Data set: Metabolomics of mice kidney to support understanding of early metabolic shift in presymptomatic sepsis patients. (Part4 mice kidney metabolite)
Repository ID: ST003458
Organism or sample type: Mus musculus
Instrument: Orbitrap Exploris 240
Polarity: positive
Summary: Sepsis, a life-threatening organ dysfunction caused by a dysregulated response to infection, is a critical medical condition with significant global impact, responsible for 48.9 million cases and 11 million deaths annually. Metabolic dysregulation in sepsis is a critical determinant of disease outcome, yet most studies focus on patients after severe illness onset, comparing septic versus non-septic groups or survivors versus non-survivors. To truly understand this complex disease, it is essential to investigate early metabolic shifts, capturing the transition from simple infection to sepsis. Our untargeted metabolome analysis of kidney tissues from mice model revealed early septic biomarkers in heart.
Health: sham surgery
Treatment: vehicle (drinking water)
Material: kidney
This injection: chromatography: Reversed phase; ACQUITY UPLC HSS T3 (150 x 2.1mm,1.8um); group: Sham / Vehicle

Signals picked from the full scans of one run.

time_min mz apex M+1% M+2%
6.63 401.287 7.5e6 20 -
6.63 233.150 3.2e6 - -
6.64 853.438 4.2e6 112 -
6.64 640.582 3.6e6 - -
6.64 640.331 2.6e6 111 -
6.65 657.675 4.3e6 114 -
6.65 377.146 2.6e6 18 -
6.66 476.307 3.5e6 21 -
6.66 662.347 2.5e6 105 -
6.66 382.245 1.8e6 - -
6.67 604.985 1.6e7 101 -
6.67 238.099 5.6e6 14 29
6.67 483.762 4.8e6 58 -
6.69 524.782 2.3e6 57 -
6.70 245.186 3.7e7 13 -
6.70 217.155 8.9e6 11 -
6.70 430.244 8.1e6 23 -
6.70 267.168 4.1e6 12 -
6.70 219.113 4.0e6 - -
6.70 202.086 3.8e6 - -
6.70 489.365 2.8e6 - -
6.70 86.096 2.0e6 - -
6.70 239.137 1.9e6 - -
6.71 582.810 2.3e7 4 1
6.71 582.559 1.8e7 90 -
6.71 776.410 1.8e7 127 -
6.71 583.311 7.6e6 - -
6.71 804.664 5.6e6 - -
6.71 804.414 5.6e6 57 -
6.71 804.163 3.4e6 45 -
6.71 332.218 2.8e6 - -
6.71 596.290 2.0e6 - -
6.71 221.111 1.9e6 - -
6.71 783.737 1.8e6 117 -
6.72 586.314 3.1e6 - -
6.72 586.063 2.3e6 94 -
6.72 781.082 1.8e6 136 -
6.73 247.165 2.9e6 12 -
6.73 520.332 2.4e6 23 -
6.74 591.810 3.6e6 62 -
6.75 316.223 2.7e6 15 -
6.75 263.142 1.9e6 - -
6.76 251.139 3.9e6 13 -
6.77 279.170 7.7e6 17 -
6.78 606.315 2.8e6 74 -
6.78 281.150 2.2e6 17 -
6.78 677.379 1.8e6 64 -
6.82 277.158 3.2e6 13 -
6.82 330.239 2.5e6 17 -
6.83 318.181 3.6e6 19 -
6.83 559.984 2.9e6 93 -
6.85 604.009 2.5e7 104 -
6.85 279.170 1.0e7 15 -
6.85 714.902 7.1e6 82 -
6.85 170.117 3.6e6 10 -
6.85 905.511 2.3e6 107 -
6.85 210.110 2.3e6 - -
6.87 172.133 1.9e6 - -
6.90 695.370 3.4e6 115 -
6.91 159.065 5.6e6 7 -
6.91 236.113 4.4e6 8 -
6.91 267.132 2.3e6 - -
6.92 756.399 2.3e6 75 -
6.93 245.186 4.1e7 13 1
6.93 217.107 6.4e6 9 -
6.93 267.168 6.1e6 13 -
6.93 686.722 5.8e6 116 -
6.93 146.118 2.7e6 - -
6.93 489.365 2.3e6 29 -
6.94 856.838 2.5e6 - -
6.94 856.637 2.1e6 - -
6.94 857.038 2.1e6 - -
6.95 639.364 9.3e6 105 -
6.95 733.085 2.4e6 119 -
6.96 662.857 4.1e6 79 -
6.98 536.338 5.0e6 60 -
6.98 279.170 3.2e6 18 -
6.98 415.292 2.8e6 22 -
7.00 572.999 2.1e6 106 -
7.01 344.255 3.3e6 17 -
7.01 618.888 3.1e6 66 -
7.01 826.935 2.3e6 - -
7.01 826.769 1.9e6 - -
7.01 763.326 1.8e6 - -
7.03 570.847 3.7e6 64 -
7.04 778.765 2.0e6 - -
7.05 529.330 6.0e6 56 -
7.05 277.158 4.1e6 12 -
7.05 665.694 3.6e6 117 -
7.07 683.215 2.3e6 - -
7.07 819.856 2.2e6 - -
7.07 683.048 2.1e6 95 -
7.08 689.373 8.1e6 110 -
7.08 819.656 3.0e6 - -
7.08 721.233 2.4e6 - -
7.08 819.456 2.3e6 17 -
7.08 865.278 1.9e6 - -
7.08 721.067 1.7e6 122 -
7.09 540.304 8.5e6 63 -
7.09 769.152 2.3e6 - -
7.09 846.067 2.0e6 - -
7.09 845.966 2.0e6 - -
7.09 846.167 1.9e6 - -
7.09 769.244 1.9e6 - -
7.09 769.061 1.8e6 - -
7.11 827.434 2.4e6 94 -
7.13 259.202 3.4e7 14 1
7.13 777.018 2.8e6 - -
7.13 971.021 2.6e6 - -
7.13 970.771 2.4e6 95 -
7.13 241.204 2.4e6 30 -
7.13 776.818 2.4e6 - -
7.13 777.219 2.0e6 - -
7.14 281.184 7.0e6 14 -
7.14 745.744 4.1e6 - -
7.14 745.577 2.7e6 144 -
7.14 517.396 2.4e6 30 -
7.14 746.078 2.3e6 - -
7.14 894.892 2.3e6 - -
7.14 894.691 2.1e6 - -
7.14 894.491 2.0e6 23 -
7.14 507.318 1.9e6 - -
7.14 821.459 1.9e6 - -
7.15 352.160 2.5e7 17 3
7.15 275.113 1.3e7 13 -
7.15 357.116 4.4e6 16 -
7.15 593.328 2.7e6 28 -
7.15 159.065 2.5e6 - -
7.18 209.201 6.3e6 16 -
7.18 647.849 2.1e6 43 -
7.20 701.403 2.4e6 46 -
7.23 293.186 1.1e7 16 -
7.23 218.211 4.6e6 14 -
7.23 547.312 3.2e6 67 -
7.23 315.168 2.7e6 - -
7.23 251.185 2.4e6 12 -
7.23 897.994 2.2e6 99 -
7.24 813.444 7.1e6 133 -
7.25 183.078 3.5e6 - -
7.27 613.429 2.8e6 33 -
7.27 669.112 2.8e6 47 -
7.27 603.670 2.3e6 113 -
7.27 668.861 2.2e6 110 -
7.28 161.096 3.0e6 12 -
7.29 231.207 1.9e6 - -
7.30 367.238 2.2e6 - -
7.32 163.133 1.6e7 10 -
7.32 107.070 6.7e6 - -
7.32 89.060 4.5e6 - -
7.32 227.125 1.9e6 - -
7.32 101.096 1.8e6 - -
7.34 358.270 3.2e6 19 -
7.37 651.368 1.8e6 92 -
7.38 171.149 2.8e7 10 -
7.38 792.417 2.2e6 - -
7.39 322.210 5.4e6 16 -
7.39 300.228 4.0e6 - -
7.39 254.173 3.3e6 - -
7.39 255.207 2.7e6 - -
7.39 792.306 2.2e6 - -
7.39 713.376 1.8e6 - -
7.39 713.276 1.8e6 - -
7.39 792.194 1.7e6 94 -
7.40 200.164 5.5e6 11 -
7.40 243.088 1.9e6 - -
7.41 627.445 4.5e6 38 -
7.44 828.946 6.2e6 65 -
7.44 829.196 6.0e6 - -
7.44 663.559 5.3e6 - -
7.44 663.358 4.8e6 - -
7.44 663.760 3.4e6 - -
7.44 828.696 3.3e6 69 -
7.44 663.158 3.2e6 - -
7.44 350.181 2.1e6 - -
7.45 778.073 2.9e6 - -
7.45 778.184 2.8e6 - -
7.45 777.962 2.3e6 111 -
7.45 875.456 1.9e6 - -
7.45 875.331 1.9e6 - -
7.46 728.606 1.2e7 - -
7.46 728.406 1.2e7 10 -
7.46 728.807 7.9e6 - -
7.46 728.206 5.0e6 54 -
7.46 607.340 4.5e6 - -
7.46 910.506 4.5e6 - -
7.46 729.007 4.4e6 - -
7.46 910.255 4.0e6 77 -
7.46 607.173 4.0e6 78 -
7.46 652.154 2.7e6 - -
7.46 814.941 2.6e6 - -
7.46 651.954 2.5e6 - -
7.46 814.691 2.5e6 54 -
7.46 910.004 2.1e6 90 -
7.46 875.206 2.1e6 - -
7.46 700.367 2.1e6 - -
7.46 607.005 2.0e6 - -
7.48 309.227 1.9e6 - -
7.49 779.830 2.0e6 - -
7.50 771.036 2.1e8 4 -
7.50 770.837 1.8e8 10 -
7.50 771.236 1.6e8 1 -
7.50 642.698 1.5e8 - -
7.50 642.532 1.3e8 87 -
7.50 771.437 9.3e7 - -
7.50 770.636 9.0e7 54 -
7.50 642.365 6.4e7 23 -
7.50 643.032 6.1e7 - -
7.50 963.544 2.3e7 9 -
7.50 963.293 2.2e7 94 -
7.50 775.432 1.6e7 - -
7.50 775.232 1.2e7 - -
7.50 964.044 1.1e7 - -
7.50 775.633 1.1e7 - -
7.50 963.042 1.1e7 - -
7.50 646.362 1.0e7 - -
7.50 85.672 9.2e6 - -
7.50 646.195 8.8e6 95 -
7.50 85.649 8.1e6 - -
7.50 775.834 7.5e6 - -
7.50 550.885 7.4e6 - -
7.50 85.694 7.4e6 - -
7.50 551.028 7.3e6 - -
7.50 781.820 6.7e6 - -
7.50 551.171 6.6e6 - -
7.50 781.619 6.4e6 - -
7.50 71.412 6.4e6 - -
7.50 651.685 6.3e6 - -
7.50 775.032 6.2e6 52 -
7.50 71.393 5.5e6 - -
7.50 782.021 5.5e6 - -
7.50 651.518 4.8e6 78 -
7.50 71.430 4.8e6 - -
7.50 646.696 4.3e6 - -
7.50 85.716 4.2e6 - -
7.50 782.220 4.2e6 - -
7.50 202.078 4.2e6 - -
7.50 781.419 4.1e6 54 -
7.50 85.627 4.1e6 - -
7.50 652.019 3.6e6 - -
7.50 551.315 3.2e6 - -
7.50 646.028 3.2e6 - -
7.50 651.350 3.1e6 122 -
7.50 550.741 2.9e6 - -
7.50 71.375 2.9e6 - -
7.50 968.787 2.7e6 - -
7.50 71.449 2.6e6 - -
7.50 779.630 2.6e6 - -
7.50 969.037 2.3e6 - -
7.50 786.015 2.1e6 - -
7.50 85.738 2.0e6 - -
7.50 551.458 2.0e6 - -
7.50 767.830 1.9e6 - -
7.50 655.348 1.9e6 - -
7.51 703.635 4.0e6 - -
7.51 703.384 2.2e6 110 -
7.55 187.126 1.2e7 10 -
7.58 214.090 5.8e6 - -
7.59 214.180 1.9e6 - -
7.60 364.197 7.5e6 17 -
7.60 743.624 5.7e6 - -
7.60 743.424 5.2e6 - -
7.60 369.152 4.7e6 - -
7.60 619.855 4.5e6 - -
7.60 619.688 4.5e6 90 -
7.60 743.825 3.5e6 - -
7.60 743.224 2.6e6 39 -
7.60 619.521 2.3e6 - -
7.60 620.189 2.3e6 - -
7.60 744.026 2.2e6 - -
7.60 287.149 2.0e6 - -
7.61 799.050 2.2e6 - -
7.61 798.866 1.8e6 - -
7.61 798.957 1.7e6 - -
7.66 246.243 5.5e6 14 -
7.66 820.054 3.0e6 - -
7.67 683.546 3.2e6 - -
7.67 87.044 2.6e6 - -
7.67 683.379 2.5e6 97 -
7.67 819.853 2.3e6 - -
7.67 820.254 2.0e6 - -
7.68 332.161 2.5e6 - -
7.72 266.173 3.2e6 - -
7.73 226.180 1.2e7 14 -
7.73 244.191 4.6e6 - -
7.77 228.196 6.9e7 14 1
7.77 163.112 3.4e7 12 -
7.77 282.204 2.6e7 15 -
7.77 250.178 2.1e7 13 -
7.77 193.159 6.0e6 12 -
7.77 211.169 5.7e6 14 -
7.77 135.080 5.2e6 - -
7.77 175.148 3.5e6 15 -
7.77 107.049 3.1e6 - -
7.77 229.180 2.4e6 15 -
7.77 266.152 2.2e6 15 -
7.77 810.599 1.9e6 - -
7.77 298.178 1.9e6 - -
7.77 810.507 1.8e6 - -
7.77 891.557 1.8e6 - -
7.81 87.080 2.4e7 - -
7.83 223.064 1.6e7 - -
7.83 263.056 3.5e6 - -
7.83 224.062 2.3e6 - -
7.83 448.218 1.7e6 - -
7.87 158.154 5.0e6 9 -
7.89 87.080 2.7e7 - -
7.89 327.008 1.8e7 9 96
7.89 251.000 5.8e6 7 62
7.89 331.002 5.5e6 9 10
7.90 72.081 5.3e6 - -
7.91 393.286 1.0e7 22 3
7.91 73.065 8.8e6 - -
7.91 376.260 3.4e6 22 -
7.99 239.162 6.3e6 12 -
7.99 83.085 5.0e6 6 -
7.99 199.169 4.4e6 12 -
8.01 101.096 3.8e6 - -
8.03 274.274 3.1e7 17 2
8.04 338.342 1.0e7 25 -
8.04 88.084 1.8e6 - -
8.05 360.324 3.5e6 23 -
8.08 87.080 3.1e7 - -
8.08 415.212 1.4e7 26 4
8.08 432.238 8.4e6 27 -
8.11 381.298 2.1e6 23 -
8.13 287.269 9.1e6 18 -
8.14 231.159 3.0e6 13 -
8.14 171.102 2.0e6 - -
8.15 288.290 3.4e6 19 -
8.15 227.164 2.0e6 17 -
8.16 191.143 7.1e6 15 -
8.16 256.227 2.6e6 18 -
8.17 172.170 2.6e6 10 -
8.22 279.102 1.3e7 19 2
8.22 251.070 3.2e6 18 -
8.23 87.080 2.8e7 - -
8.24 101.096 6.3e6 - -
8.26 325.144 5.4e6 21 -
8.27 557.348 2.2e6 - -
8.28 223.064 4.9e6 - -
8.28 297.082 2.2e6 - -
8.28 491.309 1.7e6 48 -
8.34 601.375 3.1e6 62 -
8.34 623.388 2.0e6 74 -
8.35 557.349 4.0e6 63 -
8.35 535.335 3.9e6 60 -
8.35 579.362 3.6e6 61 -
8.36 513.322 3.7e6 55 -
8.36 491.309 3.7e6 53 -
8.36 327.078 2.3e6 20 -
8.37 469.296 3.0e6 60 -
8.37 447.283 2.6e6 41 -
8.38 700.427 2.1e6 41 10
8.38 744.453 2.1e6 40 13
8.39 656.401 1.9e6 39 -
8.40 309.206 1.8e6 - -
8.41 345.275 2.7e6 19 -
8.48 324.275 2.9e6 17 -
8.50 343.296 3.2e6 19 -
8.52 299.162 4.1e6 18 -
8.52 161.096 3.1e6 11 -
8.52 277.180 2.8e6 18 -
8.53 354.285 1.9e6 18 -
8.63 302.305 4.0e6 19 -
8.67 87.080 2.6e7 - -
8.67 245.175 6.1e6 14 -
8.67 115.039 4.4e6 6 -
8.67 171.102 2.9e6 10 -
8.77 249.185 3.2e6 17 -
8.81 430.346 3.2e8 27 4
8.81 842.659 1.6e8 57 16
8.81 825.633 4.2e7 56 17
8.81 377.299 3.4e7 28 4
8.81 87.080 2.8e7 - -
8.81 847.615 2.6e7 53 16
8.81 435.302 1.2e7 26 4
8.81 359.288 9.7e6 25 4
8.81 395.309 8.0e6 25 4
8.81 358.282 7.3e6 - -
8.81 93.630 6.9e6 - -
8.81 93.741 3.8e6 - -
8.81 841.653 2.8e6 - -
8.81 429.340 2.8e6 - -
8.81 879.552 2.1e6 51 -
8.81 467.239 1.9e6 26 -
8.82 72.081 4.1e6 - -
8.83 101.096 5.4e6 - -
8.83 202.078 3.0e6 12 -
8.84 783.553 2.0e6 45 -
8.85 371.240 1.6e7 21 2
8.85 331.248 1.1e7 20 -
8.86 313.143 7.5e6 20 -
8.86 205.086 5.0e6 14 -
8.86 91.054 3.4e6 7 -
8.88 149.023 7.4e6 8 -
8.89 279.159 6.1e6 18 -
8.89 244.227 5.7e6 16 -
8.93 259.190 5.0e6 16 -
8.93 361.222 1.7e6 21 -
8.94 200.201 1.2e7 12 -
